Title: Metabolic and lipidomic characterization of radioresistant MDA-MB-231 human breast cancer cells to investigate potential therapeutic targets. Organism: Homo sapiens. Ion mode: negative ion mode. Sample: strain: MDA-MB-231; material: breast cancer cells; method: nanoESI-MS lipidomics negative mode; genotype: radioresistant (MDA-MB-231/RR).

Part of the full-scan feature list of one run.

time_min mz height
1.76 576.1 4.4e3
1.76 632.0 3.6e3
1.76 1067.1 3.4e3
1.76 836.5 3.3e3
1.76 1039.6 3.2e3
1.76 836.5 3.0e3
1.76 865.5 2.9e3
1.76 512.1 2.6e3
1.77 558.5 6.8e3
1.77 599.9 3.6e3
1.77 864.7 2.9e3
1.77 814.2 3.0e3
1.77 626.1 2.8e3
1.77 778.5 2.7e3
1.77 507.1 2.6e3
1.77 601.0 2.6e3
1.77 814.7 2.6e3
1.77 612.1 6.6e3
1.77 818.4 5.8e3
1.77 560.1 5.7e3
1.77 537.8 5.6e3
1.77 790.4 5.6e3
1.77 831.5 4.2e3
1.77 581.0 3.7e3
1.77 861.6 3.2e3
1.77 579.2 3.0e3
1.77 1042.2 2.7e3
1.77 805.6 4.8e3
1.77 1065.7 3.8e3
1.77 774.6 3.7e3
1.77 1068.9 3.5e3
1.77 1068.5 3.4e3
1.77 591.5 3.4e3
1.77 861.4 3.3e3
1.77 812.2 3.2e3
1.77 746.5 3.0e3
1.77 624.2 2.7e3
1.77 642.1 2.5e3
1.77 835.5 5.7e3
1.77 595.2 5.6e3
1.77 608.0 5.0e3
1.77 833.8 4.0e3
1.77 1040.5 3.2e3
1.77 1012.6 3.2e3
1.77 600.5 2.9e3
1.77 911.6 2.7e3
1.77 821.6 2.7e3
1.77 1012.7 2.7e3
1.78 588.0 5.5e3
1.78 748.5 5.2e3
1.78 567.2 5.2e3
1.78 758.3 4.2e3
1.78 1060.5 2.8e3
1.78 716.6 2.7e3
1.78 616.2 6.8e3
1.78 748.7 5.4e3
1.78 607.5 5.1e3
1.78 863.6 5.0e3
1.78 631.0 3.8e3
1.78 831.6 3.5e3
1.78 845.4 2.8e3
1.78 596.3 6.0e3
1.78 775.6 4.4e3
1.78 722.7 3.8e3
1.78 810.3 3.8e3
1.78 1041.4 3.2e3
1.78 1094.0 2.9e3
1.78 604.9 2.8e3
1.78 634.3 2.7e3
1.78 844.5 2.6e3
1.78 511.7 2.5e3
1.78 887.7 6.2e3
1.78 835.6 4.8e3
1.78 576.1 4.5e3
1.78 630.9 4.5e3
1.78 744.6 3.6e3
1.78 1038.6 3.4e3
1.78 833.0 2.9e3
1.78 1087.8 2.7e3
1.78 746.7 2.7e3
1.78 1069.8 2.6e3
1.78 1062.2 2.6e3
1.78 639.3 2.6e3
1.78 693.6 2.6e3
1.79 607.0 6.7e3
1.79 593.8 6.3e3
1.79 556.9 5.0e3
1.79 719.7 3.8e3
1.79 598.2 3.7e3
1.79 576.4 3.7e3
1.79 648.3 3.2e3
1.79 596.8 2.9e3
1.79 783.5 2.8e3
1.79 1037.8 2.5e3
1.79 719.6 4.4e3
1.79 551.2 4.0e3
1.79 577.6 3.9e3
1.79 549.7 3.2e3
1.79 617.1 3.9e3
1.79 534.4 3.5e3
1.79 626.2 2.9e3
1.79 533.8 2.9e3
1.79 509.0 5.3e3
1.79 566.8 4.6e3
1.79 883.6 3.4e3
1.79 818.5 4.7e3
1.79 834.6 3.5e3
1.80 567.1 5.0e3
1.80 592.1 5.2e3
1.80 540.0 3.8e3
1.80 863.8 3.2e3
1.80 607.7 5.9e3
1.80 609.3 5.3e3
1.80 511.1 5.2e3
1.80 775.6 3.4e3
1.80 1039.6 3.3e3
1.80 552.3 2.8e3
1.80 577.6 2.7e3
1.80 766.5 3.7e3
1.80 784.7 3.4e3
1.80 597.7 3.3e3
1.80 600.1 3.8e3
1.80 1066.6 3.7e3
1.80 1040.7 3.5e3
1.80 721.6 3.4e3
1.80 1059.5 2.5e3
1.81 885.4 6.4e3
1.81 561.9 6.3e3
1.81 568.2 5.4e3
1.81 509.2 5.2e3
1.81 590.3 4.3e3
1.81 591.8 3.6e3
1.81 745.6 2.7e3
1.81 630.0 2.7e3
1.81 596.3 5.2e3
1.81 627.3 2.6e3
1.82 511.1 5.2e3
1.82 593.3 3.7e3
1.82 832.2 3.4e3
1.82 640.4 2.8e3
1.82 631.3 2.7e3
1.82 593.6 3.6e3
1.82 577.1 3.3e3
1.82 774.5 2.9e3
1.82 716.7 2.7e3
1.82 613.6 3.4e3
1.82 886.7 4.7e3
1.82 580.2 4.7e3
1.82 556.4 3.3e3
1.82 631.5 2.8e3
1.82 757.3 2.8e3
1.82 591.2 3.7e3
1.82 766.6 3.1e3
1.83 809.2 4.4e3
1.83 575.8 4.1e3
1.83 693.4 2.8e3
1.83 1069.5 2.8e3
1.83 557.0 4.7e3
1.83 750.6 3.8e3
1.83 721.6 3.2e3
1.83 748.5 5.1e3
1.83 750.7 3.3e3
1.83 764.5 3.3e3
1.83 628.2 2.6e3
1.83 617.7 2.9e3
1.83 831.3 2.8e3
1.84 614.1 4.3e3
1.84 693.6 2.8e3
1.84 539.3 5.6e3
1.84 617.0 4.3e3
1.84 805.5 4.1e3
1.84 550.3 3.6e3
1.84 1062.8 3.0e3
1.84 626.2 2.9e3
1.84 565.8 6.1e3
1.84 578.1 5.7e3
1.84 818.4 5.0e3
1.84 758.2 4.6e3
1.84 1068.7 2.9e3
1.84 791.0 2.6e3
1.84 626.5 3.3e3
1.84 634.1 3.0e3
1.84 1061.2 2.8e3
1.84 591.3 2.8e3
1.84 623.9 2.8e3
1.84 590.5 2.6e3
1.84 553.1 2.6e3
1.85 864.0 2.8e3
1.85 577.7 4.4e3
1.85 539.8 4.3e3
1.85 540.1 4.2e3
1.85 759.4 4.0e3
1.85 550.9 3.8e3
1.85 508.5 2.9e3
1.85 1012.6 2.7e3
1.85 792.6 3.2e3
1.85 749.6 2.9e3
1.85 559.5 5.0e3
1.85 773.5 2.9e3
1.85 539.0 6.7e3
1.85 886.5 6.4e3
1.85 538.0 5.4e3
1.85 551.4 4.1e3
1.85 757.6 3.6e3
1.85 751.6 2.8e3
1.85 812.5 2.7e3
1.85 745.6 2.6e3
1.86 533.0 2.7e3
1.86 820.4 2.6e3
1.86 615.9 5.1e3
1.86 579.2 4.0e3
1.86 552.2 3.7e3
1.86 1063.8 3.4e3
1.86 861.5 3.2e3
1.86 831.4 3.2e3
1.86 569.3 2.6e3
1.86 744.6 2.5e3
1.86 607.0 6.3e3
1.86 789.5 5.9e3
1.86 613.3 5.1e3
1.86 750.8 2.7e3
1.86 766.5 2.8e3
1.86 1014.6 2.8e3
1.87 718.6 5.2e3
1.87 776.7 3.6e3
1.87 549.2 3.2e3
1.87 818.5 5.0e3
1.87 592.2 4.8e3
1.87 614.3 4.1e3
1.87 719.6 4.0e3
1.87 811.1 2.7e3
1.87 568.2 6.7e3
1.87 590.1 4.8e3
1.87 791.3 2.8e3
1.87 596.3 6.3e3
1.87 609.4 5.2e3
1.87 509.3 4.7e3
1.87 819.0 2.7e3
1.87 762.1 2.6e3
1.87 617.4 2.6e3
1.88 863.6 5.1e3
1.88 612.1 5.9e3
1.88 750.5 3.5e3
1.88 1036.5 2.5e3
1.88 577.1 3.1e3
1.88 538.7 6.1e3
1.88 749.6 4.1e3
1.88 565.9 6.7e3
1.88 597.2 3.3e3
1.88 861.6 2.6e3
1.89 718.6 4.9e3
1.89 557.2 4.6e3
1.89 551.9 3.0e3
1.89 569.2 2.8e3
1.89 1038.5 2.8e3
1.89 628.1 2.6e3
1.89 836.5 3.1e3
1.89 1088.1 3.0e3
1.89 509.0 5.8e3
1.89 790.5 5.1e3
1.89 759.1 3.8e3
1.89 540.4 3.0e3
1.89 549.8 2.9e3
1.89 1053.4 2.6e3
1.89 612.5 5.8e3
1.89 511.2 4.7e3
1.89 758.1 4.7e3
1.89 600.0 3.1e3
1.89 1041.7 2.9e3
1.89 861.7 2.8e3
1.89 746.7 2.7e3
1.89 1041.9 2.5e3
1.89 808.3 6.4e3
1.89 538.3 6.0e3
1.89 748.6 5.4e3
1.89 809.9 3.6e3
1.89 832.6 3.2e3
1.89 750.5 3.1e3
1.89 783.4 2.6e3
1.90 616.1 5.5e3
1.90 1066.1 3.9e3
1.90 766.6 3.2e3
1.90 745.6 2.9e3
1.90 533.8 2.8e3
1.90 631.5 2.7e3
1.90 589.8 4.2e3
1.90 607.6 4.1e3
1.90 551.0 3.5e3
1.90 624.1 2.6e3
1.90 588.6 3.6e3
1.90 722.6 3.2e3
1.90 1064.4 3.0e3
1.91 750.6 3.6e3
1.91 634.1 3.2e3
1.91 507.0 3.0e3
1.91 820.4 2.8e3
1.91 616.2 5.8e3
1.91 618.1 3.3e3
1.91 883.6 3.1e3
1.91 596.9 2.6e3
1.91 888.7 4.2e3
1.91 758.7 3.0e3
1.91 771.7 2.6e3
1.91 595.4 4.9e3
1.91 509.1 4.8e3
1.91 719.6 4.0e3
1.91 984.6 2.5e3
1.91 588.2 4.5e3
1.91 580.4 3.6e3
1.92 808.2 6.2e3
1.92 613.2 4.4e3
1.92 833.9 2.7e3
1.92 611.1 6.3e3
1.92 559.4 5.8e3
1.92 567.1 5.4e3
1.92 761.7 4.9e3
1.92 886.6 5.4e3
1.92 615.0 3.0e3
1.92 589.6 2.8e3
1.93 582.3 6.6e3
1.93 810.4 4.3e3
1.93 558.2 4.1e3
1.93 615.3 4.0e3
1.93 633.2 3.5e3
1.93 633.4 3.4e3
1.93 722.5 3.2e3
1.93 549.8 3.0e3
1.93 836.6 2.9e3
1.93 812.7 2.7e3
1.93 1012.3 2.7e3
1.93 601.3 2.7e3
1.93 886.3 3.4e3
1.93 616.1 6.9e3
1.93 818.6 4.5e3
1.93 1068.0 3.7e3
1.93 595.9 5.5e3
1.93 550.9 3.1e3
1.93 1068.1 2.7e3
1.94 540.3 3.8e3
1.94 632.2 3.7e3
1.94 861.6 3.7e3
1.94 509.4 3.5e3
1.94 549.4 3.5e3
1.94 607.1 5.6e3
1.94 592.2 4.6e3
1.94 791.5 2.6e3
1.95 509.1 6.1e3
1.95 568.4 4.3e3
1.95 508.7 3.8e3
1.95 834.2 3.5e3
1.95 640.1 3.2e3
1.95 570.3 2.5e3
1.95 611.4 6.5e3
1.95 612.2 5.7e3
1.95 718.3 3.5e3
1.95 789.1 5.9e3
1.95 600.4 2.6e3
1.95 1063.2 2.9e3
1.95 617.7 2.8e3
1.96 580.3 4.6e3
1.96 632.7 4.0e3
1.96 616.5 3.8e3
1.96 590.5 3.0e3
1.96 566.6 6.1e3
1.96 806.8 4.2e3
1.96 538.4 4.7e3
1.96 790.7 3.3e3
1.96 567.5 3.3e3
1.97 818.4 4.7e3
1.97 614.9 2.9e3
1.97 719.7 3.8e3
1.97 1085.2 2.9e3
1.98 578.2 5.8e3
1.98 616.3 5.1e3
1.98 607.4 4.2e3
1.98 633.0 3.9e3
1.98 762.2 3.6e3
1.98 784.8 3.3e3
1.98 595.5 4.4e3
1.98 507.1 2.6e3
